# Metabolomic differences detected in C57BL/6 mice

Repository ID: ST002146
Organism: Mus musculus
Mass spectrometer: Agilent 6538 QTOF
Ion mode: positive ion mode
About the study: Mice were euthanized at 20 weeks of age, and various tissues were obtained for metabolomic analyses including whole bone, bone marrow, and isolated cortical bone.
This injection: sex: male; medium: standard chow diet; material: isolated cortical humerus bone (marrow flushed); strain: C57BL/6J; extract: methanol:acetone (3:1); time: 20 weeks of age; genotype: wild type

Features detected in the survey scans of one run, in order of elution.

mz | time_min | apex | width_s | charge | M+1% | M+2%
641.287 | 5.07 | 1.9e3 | 8 | - | - | -
174.993 | 5.07 | 1.6e3 | 8 | - | - | -
128.140 | 5.09 | 9.6e3 | 10 | - | - | -
201.226 | 5.09 | 8.0e3 | 5 | - | - | -
201.928 | 5.09 | 7.2e3 | 12 | - | - | -
145.166 | 5.09 | 6.7e3 | 11 | - | - | -
134.093 | 5.09 | 6.6e3 | 41 | - | - | -
142.082 | 5.09 | 5.0e3 | 22 | - | - | -
147.087 | 5.09 | 4.9e3 | 20 | - | - | -
465.342 | 5.09 | 4.4e3 | 14 | - | - | -
726.417 | 5.09 | 4.4e3 | 11 | 2 | 67 | -
444.199 | 5.09 | 4.3e3 | 7 | - | - | -
612.003 | 5.09 | 4.1e3 | 8 | - | - | -
339.015 | 5.09 | 3.2e3 | 12 | - | - | -
828.502 | 5.09 | 3.0e3 | 12 | - | - | -
552.016 | 5.09 | 2.9e3 | 8 | - | - | -
570.214 | 5.09 | 2.8e3 | 11 | - | - | -
643.367 | 5.09 | 2.8e3 | 11 | - | - | -
171.182 | 5.09 | 2.7e3 | 52 | - | - | -
339.195 | 5.09 | 2.5e3 | 10 | - | - | -
574.049 | 5.09 | 2.5e3 | 10 | - | - | -
511.091 | 5.09 | 2.0e3 | 12 | - | - | -
498.332 | 5.09 | 2.0e3 | 12 | - | - | -
597.260 | 5.09 | 1.7e3 | 12 | - | - | -
523.963 | 5.09 | 1.6e3 | 8 | - | - | -
222.143 | 5.12 | 8.2e3 | 12 | - | - | -
288.068 | 5.12 | 5.4e3 | 20 | - | - | -
718.434 | 5.12 | 5.2e3 | 11 | 2 | 51 | -
483.354 | 5.12 | 4.6e3 | 8 | - | - | -
425.748 | 5.12 | 4.4e3 | 5 | 2 | 62 | -
217.097 | 5.12 | 3.5e3 | 20 | - | - | -
417.237 | 5.12 | 3.5e3 | 7 | - | - | -
295.147 | 5.12 | 3.3e3 | 11 | - | - | -
159.117 | 5.12 | 3.0e3 | 12 | - | - | -
371.011 | 5.12 | 2.8e3 | 11 | - | - | -
856.532 | 5.12 | 2.6e3 | 8 | 1 | 72 | -
258.141 | 5.12 | 2.4e3 | 12 | - | - | -
456.287 | 5.12 | 2.0e3 | 10 | - | - | -
502.315 | 5.12 | 1.7e3 | 25 | - | - | -
563.251 | 5.14 | 7.4e3 | 14 | 1 | 41 | -
